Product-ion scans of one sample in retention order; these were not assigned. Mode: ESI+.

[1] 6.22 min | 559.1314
Product m/z;norm. int. %
132.1017;5
184.8916;5
224.0664;7
225.0607;6
227.0392;7
289.0829;5
299.0721;5
356.0750;6
357.0689;16
519.2576;7
559.1328;100

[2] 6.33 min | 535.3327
Product m/z;norm. int. %
184.8941;4
196.9969;6
223.0636;12
225.0488;5
251.0470;24
252.0508;9
269.1223;5
281.3017;7
282.2784;30
283.2863;6
285.0110;9
299.0623;5
299.3045;12
307.1100;63
308.1122;6
355.0732;11
363.1724;100
364.1749;30
365.1776;4
419.2354;21
420.2401;6
475.2946;8
497.2791;22
498.2900;5

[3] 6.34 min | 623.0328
Product m/z;norm. int. %
289.9442;5
331.9539;7
351.9601;6
353.9567;4
393.9711;14
413.9774;9
415.9732;12
455.9877;15
457.9825;4
475.9939;19
477.9894;30
540.0060;81
541.0080;9
558.0163;30
623.0316;100

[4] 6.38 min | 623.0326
Product m/z;norm. int. %
289.9449;5
291.9397;4
331.9542;9
333.9500;4
351.9597;6
353.9576;4
393.9715;18
413.9779;11
415.9724;12
455.9879;16
457.9857;5
475.9943;18
477.9888;30
478.9859;4
540.0062;81
541.0074;12
558.0166;31
559.0178;4
623.0322;100

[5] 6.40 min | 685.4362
Product m/z;norm. int. %
107.9667;5
209.0746;5
622.0333;14
685.4386;100

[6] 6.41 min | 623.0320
Product m/z;norm. int. %
289.9444;4
291.9391;4
331.9547;7
351.9613;6
353.9564;4
393.9714;18
413.9774;11
415.9740;12
455.9868;13
457.9836;5
475.9925;18
477.9891;33
478.9926;4
540.0062;82
541.0085;9
558.0173;31
623.0315;100

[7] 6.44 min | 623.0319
Product m/z;norm. int. %
289.9442;5
331.9551;9
351.9602;6
353.9558;4
393.9702;19
395.9671;4
413.9772;11
415.9733;11
455.9879;15
457.9833;6
475.9940;17
477.9888;32
478.9881;4
540.0059;83
541.0087;10
558.0159;31
559.0164;4
623.0317;100

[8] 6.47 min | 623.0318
Product m/z;norm. int. %
289.9453;4
331.9535;8
351.9609;6
353.9561;4
393.9716;15
413.9787;10
415.9722;11
455.9883;13
457.9832;4
475.9925;17
477.9902;29
540.0063;73
541.0103;10
558.0171;26
623.0323;100

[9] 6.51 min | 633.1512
Product m/z;norm. int. %
73.0501;3
91.0600;3
184.8878;2
223.0647;13
224.0655;6
225.0587;7
226.0491;2
227.0408;5
283.0517;2
285.0098;4
286.0117;3
287.0076;9
299.0618;5
300.0619;6
301.0596;6
355.0703;13
356.0698;10
357.0696;19
358.0680;5
359.0350;2
360.0273;2
361.0247;5
371.0968;2
372.1058;2
373.0956;3
374.1034;2
432.0830;2
633.1507;100

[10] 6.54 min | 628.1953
Product m/z;norm. int. %
73.0491;10
167.0571;7
223.0655;61
224.0649;20
225.0446;36
267.0015;4
281.0516;10
283.0476;5
285.0103;51
286.0115;8
287.0097;6
297.0826;7
299.0633;68
300.0626;25
301.0622;11
303.0196;10
355.0710;100
356.0720;39
357.0714;20
358.0705;6
359.0299;31
360.0323;8
361.0298;10
371.1052;27
372.1034;8
373.0850;10
429.0912;11
625.0396;6

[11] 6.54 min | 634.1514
Product m/z;norm. int. %
91.0591;3
169.0509;4
223.0635;6
224.0643;4
225.0403;7
227.0396;4
285.0222;5
286.0155;5
299.0620;4
300.0627;3
301.0605;7
356.0741;4
357.0681;9
358.0710;11
359.0909;4
360.0318;4
361.0236;3
375.0764;3
634.1527;100

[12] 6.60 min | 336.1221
Product m/z;norm. int. %
83.0873;10
133.1007;6
256.2641;45
336.1216;100

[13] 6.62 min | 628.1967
Product m/z;norm. int. %
167.0529;8
223.0636;70
224.0652;8
225.0439;31
226.0457;6
281.0536;10
285.0123;26
286.0146;13
287.0074;6
297.0815;8
299.0632;60
300.0622;12
301.0585;11
341.0187;12
355.0703;100
356.0743;22
357.0682;30
359.0288;19
360.0272;19
371.1047;27
372.1026;13
373.0841;10
429.0840;10
430.0934;9
431.0920;6
624.0302;6
625.0442;18
626.0378;7

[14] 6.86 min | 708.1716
Product m/z;norm. int. %
107.9673;3
223.0602;3
225.0689;4
226.0535;3
284.8159;2
286.0119;2
287.0034;3
299.0627;5
300.0652;2
301.0587;7
356.0721;8
357.0686;13
358.0702;13
359.0321;3
359.0667;3
361.0292;4
375.0911;3
430.0901;4
431.0852;3
432.0889;8
433.1049;2
495.2606;3
607.3862;3
705.4242;2
708.1686;100

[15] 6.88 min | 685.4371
Product m/z;norm. int. %
147.0659;2
149.0459;2
150.0479;2
167.0565;3
223.0650;7
225.0424;4
266.9983;2
281.0515;2
285.0118;3
287.0065;2
299.0642;6
300.0658;3
355.0711;15
356.0720;7
357.0742;3
359.0294;12
360.0329;2
361.0283;3
371.1030;5
372.1081;2
375.0772;2
429.0930;4
431.0888;2
445.1210;2
685.4366;100

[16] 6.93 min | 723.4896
Product m/z;norm. int. %
439.2015;20
495.2664;76
496.2673;33
497.2726;6
551.3284;100
552.3314;41
553.3358;9
607.3899;93
608.3962;32
609.4023;11
663.4526;72
664.4579;27
665.4581;6
685.4328;91
686.4410;26
687.4361;6

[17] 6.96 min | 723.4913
Product m/z;norm. int. %
439.2085;11
495.2676;78
496.2717;30
497.2722;4
551.3282;91
552.3301;36
553.3351;5
607.3921;100
608.3929;45
609.3918;4
610.4063;5
663.4546;64
664.4579;29
665.4655;7
685.4355;85
686.4373;31

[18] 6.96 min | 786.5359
Product m/z;norm. int. %
124.0878;100
495.2679;16
496.2665;8
551.3320;20
552.3332;16
607.3912;38
608.3926;17
609.3982;5
663.4519;29
664.4570;15
786.5345;5

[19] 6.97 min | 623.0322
Product m/z;norm. int. %
269.9378;4
287.9489;4
289.9449;5
331.9542;10
351.9612;6
353.9565;4
393.9709;16
413.9765;12
415.9736;13
455.9871;13
457.9832;5
475.9945;19
477.9898;32
478.9889;3
540.0064;80
541.0093;9
558.0157;29
623.0319;100

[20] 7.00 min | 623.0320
Product m/z;norm. int. %
289.9437;4
291.9398;4
331.9543;8
351.9604;7
353.9572;4
393.9705;16
413.9756;11
415.9723;12
455.9877;15
457.9823;4
475.9935;19
477.9893;32
478.9878;4
540.0065;86
541.0082;9
558.0160;30
623.0317;100

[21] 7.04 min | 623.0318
Product m/z;norm. int. %
289.9438;4
331.9539;6
351.9609;5
353.9553;4
393.9716;15
413.9775;9
415.9725;10
455.9877;13
475.9939;17
477.9889;29
540.0062;79
541.0105;9
558.0161;28
623.0317;100

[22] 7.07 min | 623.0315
Product m/z;norm. int. %
289.9458;3
331.9549;8
351.9612;7
393.9718;15
413.9773;9
415.9718;11
455.9867;13
457.9821;4
475.9935;16
477.9893;28
540.0059;77
541.0095;9
558.0168;28
559.0227;4
623.0321;100

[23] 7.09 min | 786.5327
Product m/z;norm. int. %
124.0876;100
125.0891;6
439.2001;4
495.2672;17
496.2654;4
551.3303;35
552.3344;15
553.3298;4
607.3927;36
608.3956;17
609.3972;5
663.4552;32
664.4605;14
783.1879;8

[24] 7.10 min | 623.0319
Product m/z;norm. int. %
289.9445;4
331.9541;7
351.9607;6
353.9556;4
393.9701;16
413.9769;11
415.9731;12
455.9877;15
457.9841;4
475.9929;16
477.9884;31
540.0065;81
541.0096;10
558.0161;31
623.0317;100

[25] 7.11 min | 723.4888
Product m/z;norm. int. %
439.2038;6
495.2667;55
496.2686;24
497.2715;4
551.3292;100
552.3322;27
607.3912;78
608.3926;37
609.3978;7
663.4521;48
664.4575;26
665.4587;6
685.4350;90
686.4423;22

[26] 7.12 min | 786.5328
Product m/z;norm. int. %
124.0875;100
125.0884;6
439.1973;5
495.2647;21
496.2697;10
551.3326;36
552.3314;15
607.3914;35
608.3981;19
609.3978;6
663.4554;31
664.4557;23
665.4561;4
783.1854;11
784.1799;6

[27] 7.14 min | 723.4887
Product m/z;norm. int. %
439.2018;9
495.2676;64
496.2707;14
551.3281;76
552.3320;28
553.3408;9
607.3929;71
608.3935;35
609.3965;4
663.4534;56
664.4561;34
665.4608;8
685.4346;100
686.4391;26
687.4544;6

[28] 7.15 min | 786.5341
Product m/z;norm. int. %
124.0871;100
125.0906;13
439.2058;5
495.2682;27
551.3262;32
552.3381;15
607.3908;38
608.3983;17
663.4508;27
664.4512;11
783.1837;7
784.1819;8

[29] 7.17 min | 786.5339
Product m/z;norm. int. %
124.0871;100
125.0913;11
495.2657;19
496.2709;4
551.3307;37
552.3324;12
607.3933;38
608.3920;15
609.3904;5
663.4542;30
664.4510;12
783.1846;19
784.1797;10

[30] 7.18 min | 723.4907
Product m/z;norm. int. %
439.2047;8
495.2666;60
496.2743;15
551.3279;74
552.3342;28
553.3368;9
607.3920;81
608.3931;31
609.3937;10
663.4545;46
664.4582;22
665.4680;7
685.4351;100
686.4383;35
687.4511;4

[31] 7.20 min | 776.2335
Product m/z;norm. int. %
118.1223;9
149.0472;6
167.0553;6
223.0634;41
225.0448;8
225.0612;9
281.0533;12
285.0103;24
286.0114;7
297.0831;14
299.0634;58
300.0622;14
301.0648;7
341.0168;6
355.0713;100
356.0734;30
357.0677;27
359.0287;43
360.0304;16
361.0255;7
371.1012;37
372.1036;14
373.0906;16
429.0909;25
430.0882;8
431.0819;7
445.1212;12
663.4573;7

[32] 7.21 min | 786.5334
Product m/z;norm. int. %
124.0876;100
125.0901;4
495.2663;13
496.2673;6
551.3298;24
552.3311;12
607.3925;38
608.3962;15
663.4550;36
664.4526;11
783.1860;23
784.1885;14

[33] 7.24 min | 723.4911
Product m/z;norm. int. %
439.2062;9
495.2660;60
496.2702;16
551.3290;90
552.3321;26
553.3382;6
607.3923;76
608.3967;31
609.3937;8
663.4517;43
664.4560;19
665.4601;8
685.4366;100
686.4392;31
687.4387;4

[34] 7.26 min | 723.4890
Product m/z;norm. int. %
439.2053;9
440.2083;4
495.2681;52
496.2708;16
551.3283;61
552.3326;23
553.3303;5
607.3932;60
608.3929;25
609.4036;5
663.4557;43
664.4587;24
665.4542;5
685.4362;100
686.4385;24

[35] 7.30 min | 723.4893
Product m/z;norm. int. %
439.1994;9
495.2670;64
496.2707;12
497.2691;5
551.3303;73
552.3311;27
553.3339;4
607.3922;75
608.3956;35
609.4022;10
663.4543;54
664.4565;28
665.4653;7
685.4365;100
686.4379;31
687.4429;4

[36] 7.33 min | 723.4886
Product m/z;norm. int. %
439.2049;6
495.2664;49
496.2682;12
551.3292;53
552.3323;25
607.3916;65
608.3967;28
609.3977;7
663.4526;37
664.4584;18
685.4382;100
686.4394;29
687.4445;5

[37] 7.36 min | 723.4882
Product m/z;norm. int. %
439.2032;8
495.2658;39
496.2726;11
551.3288;45
552.3333;16
607.3937;54
608.3947;21
663.4523;37
664.4530;18
665.4612;5
685.4364;100
686.4396;37
687.4443;5

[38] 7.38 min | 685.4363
Product m/z;norm. int. %
282.2764;1
685.4362;100

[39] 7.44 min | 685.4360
Product m/z;norm. int. %
683.4316;1
685.4355;100

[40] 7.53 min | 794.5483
Product m/z;norm. int. %
129.0684;4
132.1023;34
132.1401;40
133.1429;7
311.1412;5
336.1204;5
495.2649;24
496.2716;17
498.2744;5
551.3302;88
552.3322;25
553.3406;6
607.3907;87
608.3934;36
609.3865;7
611.2994;5
663.4550;100
664.4595;42
665.4603;7

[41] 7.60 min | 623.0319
Product m/z;norm. int. %
247.9354;4
287.9463;4
289.9427;4
329.9599;4
331.9549;7
351.9626;5
353.9530;4
393.9684;15
413.9784;12
415.9726;8
455.9871;13
475.9944;17
477.9897;28
478.9868;4
540.0060;81
541.0070;9
558.0160;31
623.0322;100

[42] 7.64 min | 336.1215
Product m/z;norm. int. %
277.1418;4
277.1810;3
308.0919;11
336.1217;100

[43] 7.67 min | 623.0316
Product m/z;norm. int. %
125.9934;5
289.9437;4
329.9594;5
331.9537;8
351.9610;8
352.9417;4
353.9524;5
393.9718;16
413.9770;16
415.9747;12
455.9863;14
457.9816;6
475.9941;20
477.9900;37
513.2554;5
540.0048;91
541.0082;12
558.0146;29
623.0331;100

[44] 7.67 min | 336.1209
Product m/z;norm. int. %
107.0860;6
308.0891;11
336.1223;100

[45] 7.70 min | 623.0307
Product m/z;norm. int. %
289.9442;5
331.9526;6
351.9602;4
393.9704;15
413.9762;9
415.9728;8
455.9868;10
457.9822;4
475.9937;18
477.9900;31
478.9964;4
513.2560;7
540.0057;77
541.0106;10
558.0167;29
559.0155;4
623.0322;100

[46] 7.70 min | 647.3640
Product m/z;norm. int. %
196.9927;1
336.1153;1
587.5581;1
608.4134;2
645.4823;2
645.5301;1
647.3645;100

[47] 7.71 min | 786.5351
Product m/z;norm. int. %
122.0984;6
123.0923;5
124.0877;100
125.0911;10
439.2088;4
495.2635;19
496.2743;8
551.3275;27
552.3322;13
607.3889;36
608.3979;18
663.4527;35
664.4565;18

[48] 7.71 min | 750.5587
Product m/z;norm. int. %
86.0984;13
88.1131;100
89.1185;13
124.0879;62
132.1026;5
204.9223;9
284.8188;5
457.1859;5
495.2650;5
513.2499;10
551.3452;4
552.3301;6
569.3194;11
570.3161;6
607.3953;6
608.3857;5
625.3787;5
626.3885;5
663.4481;7
664.4544;5

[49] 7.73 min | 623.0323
Product m/z;norm. int. %
289.9424;4
331.9525;5
351.9619;4
353.9567;5
393.9718;11
413.9776;12
415.9728;8
455.9885;14
457.9844;7
475.9931;19
477.9886;36
540.0067;88
541.0121;10
558.0168;25
623.0330;100

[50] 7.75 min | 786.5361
Product m/z;norm. int. %
122.0964;9
124.0879;100
125.0894;9
196.9962;4
495.2691;22
496.2784;7
551.3265;43
552.3361;16
607.3920;50
608.3988;18
609.3953;8
663.4561;38
664.4565;20
665.4654;5
783.7150;5

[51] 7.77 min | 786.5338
Product m/z;norm. int. %
122.0989;5
124.0878;100
125.0907;9
439.2031;5
495.2654;19
496.2769;6
551.3312;35
552.3301;9
607.3926;43
608.3971;10
609.3864;6
663.4554;34
664.4592;15

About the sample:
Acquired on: impact HD
Run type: pooled QC
Title: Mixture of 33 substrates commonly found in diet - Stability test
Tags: chemical standards, food compounds
